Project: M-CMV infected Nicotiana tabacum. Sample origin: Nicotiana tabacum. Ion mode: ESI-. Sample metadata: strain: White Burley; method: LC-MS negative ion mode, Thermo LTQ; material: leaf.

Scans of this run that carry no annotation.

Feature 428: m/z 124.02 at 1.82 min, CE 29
mz_values: [61.60,79.59,91.85,103.87,104.85,123.95]
intensity_values: [100.0,71.9,2.6,6.3,8.2,17.6]

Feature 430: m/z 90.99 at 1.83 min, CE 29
mz_values: [72.92,75.97,76.93,90.68]
intensity_values: [0.1,0.1,0.3,100.0]

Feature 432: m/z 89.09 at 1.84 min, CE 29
mz_values: [74.70,88.76]
intensity_values: [1.3,100.0]

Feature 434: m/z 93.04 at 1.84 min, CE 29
mz_values: [72.02,92.80]
intensity_values: [0.1,100.0]

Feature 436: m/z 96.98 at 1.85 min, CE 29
mz_values: [52.68,96.62]
intensity_values: [2.7,100.0]

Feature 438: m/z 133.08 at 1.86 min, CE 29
mz_values: [114.89,132.83]
intensity_values: [3.9,100.0]

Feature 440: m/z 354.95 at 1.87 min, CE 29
mz_values: [311.18]
intensity_values: [100.0]

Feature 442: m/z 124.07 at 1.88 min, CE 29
mz_values: [59.75,61.75,79.20,79.81,91.73,103.78,104.96,123.99]
intensity_values: [2.3,100.0,26.9,54.0,3.1,3.7,10.8,26.5]

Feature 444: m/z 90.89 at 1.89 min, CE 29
mz_values: [59.94,60.97,72.88,90.77]
intensity_values: [0.1,0.1,0.1,100.0]

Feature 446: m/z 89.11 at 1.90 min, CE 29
mz_values: [70.89,74.79]
intensity_values: [26.0,100.0]

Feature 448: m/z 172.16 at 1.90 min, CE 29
mz_values: [72.77,152.97,154.00,172.00]
intensity_values: [1.9,35.2,66.2,100.0]

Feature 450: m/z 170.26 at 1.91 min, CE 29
mz_values: [71.94,151.94,152.89,154.03,170.14]
intensity_values: [4.0,48.8,100.0,4.0,39.4]

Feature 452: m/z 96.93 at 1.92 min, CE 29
mz_values: [52.76,96.67]
intensity_values: [3.6,100.0]

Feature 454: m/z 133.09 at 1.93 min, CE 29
mz_values: [114.82,132.91]
intensity_values: [5.3,100.0]

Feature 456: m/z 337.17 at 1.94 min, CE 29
mz_values: [162.97,190.97]
intensity_values: [7.7,100.0]

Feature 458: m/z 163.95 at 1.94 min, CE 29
mz_values: [71.74,146.90,163.88]
intensity_values: [1.9,82.2,100.0]

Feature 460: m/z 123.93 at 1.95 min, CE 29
mz_values: [61.65,78.43,79.56,103.88,104.70,123.85]
intensity_values: [100.0,3.8,78.4,4.5,5.8,22.0]

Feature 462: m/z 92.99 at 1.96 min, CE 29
mz_values: [91.71,92.72]
intensity_values: [6.9,100.0]

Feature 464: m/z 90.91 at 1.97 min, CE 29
mz_values: [89.86,90.69]
intensity_values: [17.2,100.0]

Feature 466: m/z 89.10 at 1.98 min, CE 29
mz_values: [87.85,88.79]
intensity_values: [21.7,100.0]

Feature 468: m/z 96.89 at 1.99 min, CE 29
mz_values: [52.75,96.79]
intensity_values: [3.2,100.0]

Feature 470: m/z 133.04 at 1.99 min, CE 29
mz_values: [114.74,132.98]
intensity_values: [2.9,100.0]

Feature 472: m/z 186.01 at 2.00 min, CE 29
mz_values: [73.83,88.89,89.88,90.87,91.85,92.83,117.04,122.05,123.26,124.00,124.86,126.03,134.82,135.77,141.08,142.05,143.06,146.85,147.90,149.00,153.87,154.95,165.93,166.95,168.00,169.07,186.17]
intensity_values: [2.2,2.4,2.2,4.3,6.6,3.5,3.6,5.2,4.4,17.8,100.0,8.6,2.3,2.0,4.3,2.1,4.1,7.4,11.6,4.8,2.3,3.9,8.6,28.0,15.3,5.6,8.5]

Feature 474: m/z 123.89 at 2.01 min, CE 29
mz_values: [59.58,61.58,78.70,79.57,92.85,103.78,104.71,123.93]
intensity_values: [3.7,100.0,7.4,70.3,3.7,4.3,9.7,28.6]

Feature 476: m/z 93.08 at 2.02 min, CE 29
mz_values: [91.94,92.91]
intensity_values: [8.6,100.0]

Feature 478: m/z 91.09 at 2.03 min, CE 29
mz_values: [71.93,72.93,76.91,90.84]
intensity_values: [0.2,0.1,0.2,100.0]

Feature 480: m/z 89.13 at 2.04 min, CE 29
mz_values: [87.70,88.73]
intensity_values: [17.7,100.0]

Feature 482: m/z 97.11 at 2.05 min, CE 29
mz_values: [52.68,84.07]
intensity_values: [100.0,2.8]

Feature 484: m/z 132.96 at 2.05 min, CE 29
mz_values: [114.90,132.92]
intensity_values: [3.5,100.0]

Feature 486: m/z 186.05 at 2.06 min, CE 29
mz_values: [71.85,87.73,88.76,89.94,90.85,91.88,92.89,93.72,102.85,103.92,111.00,115.88,116.93,121.76,123.08,123.97,124.88,127.25,135.00,135.77,136.71,140.81,141.81,145.93,146.86,147.82,149.00,153.99,154.95,156.96,165.26,166.11,166.92,167.98,168.94,186.08]
intensity_values: [6.2,5.1,6.2,12.2,13.5,17.6,15.0,3.9,5.8,3.7,5.4,11.5,14.2,12.5,36.7,46.5,52.1,3.7,10.1,11.1,6.5,48.1,13.9,22.6,48.1,31.3,12.3,7.0,20.8,5.2,6.4,44.2,100.0,55.0,13.3,4.9]

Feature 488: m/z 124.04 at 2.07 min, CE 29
mz_values: [59.83,61.72,78.52,79.19,79.84,91.79,104.11,104.88,106.02,123.87]
intensity_values: [2.5,100.0,4.0,24.3,62.8,2.7,2.2,8.7,2.2,23.8]

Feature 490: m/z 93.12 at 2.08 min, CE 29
mz_values: [72.90,73.88,92.78]
intensity_values: [0.6,1.0,100.0]

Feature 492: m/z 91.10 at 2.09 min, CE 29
mz_values: [89.92,90.68]
intensity_values: [13.9,100.0]

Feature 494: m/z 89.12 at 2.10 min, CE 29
mz_values: [87.76,88.75]
intensity_values: [20.3,100.0]

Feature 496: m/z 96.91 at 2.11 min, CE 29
mz_values: [52.79,96.69]
intensity_values: [2.6,100.0]

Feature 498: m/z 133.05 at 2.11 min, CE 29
mz_values: [88.90,114.92,132.86]
intensity_values: [0.5,4.0,100.0]

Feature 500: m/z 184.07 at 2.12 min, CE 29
mz_values: [68.83,88.34,88.99,89.91,90.84,91.95,92.91,102.77,110.49,114.86,115.91,120.86,121.82,123.96,127.82,131.91,132.89,133.96,136.02,138.04,139.04,139.99,141.09,145.33,145.98,146.95,151.00,152.93,153.86,155.02,164.07,165.03,165.86,167.01,170.83,184.23]
intensity_values: [12.3,10.9,79.5,8.1,14.2,13.8,8.3,5.1,7.3,8.6,11.8,42.7,7.5,18.1,3.9,11.9,16.1,9.6,7.1,6.1,82.0,24.6,37.7,11.7,19.9,21.7,3.8,11.6,31.0,27.8,7.9,100.0,94.0,17.5,5.0,4.2]

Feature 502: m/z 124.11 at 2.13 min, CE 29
mz_values: [59.74,61.72,79.13,79.78,91.84,103.72,104.77,105.83,123.86]
intensity_values: [2.7,100.0,25.5,44.9,3.1,4.9,8.9,3.4,22.6]

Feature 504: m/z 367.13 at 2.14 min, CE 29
mz_values: [173.00,190.99,192.01,192.98]
intensity_values: [2.2,100.0,4.0,6.2]

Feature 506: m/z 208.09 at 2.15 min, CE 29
mz_values: [118.94,119.90,120.86,145.02,145.94,163.94,188.93,189.94,208.00]
intensity_values: [3.8,20.7,9.0,4.1,8.1,100.0,2.8,6.5,4.7]
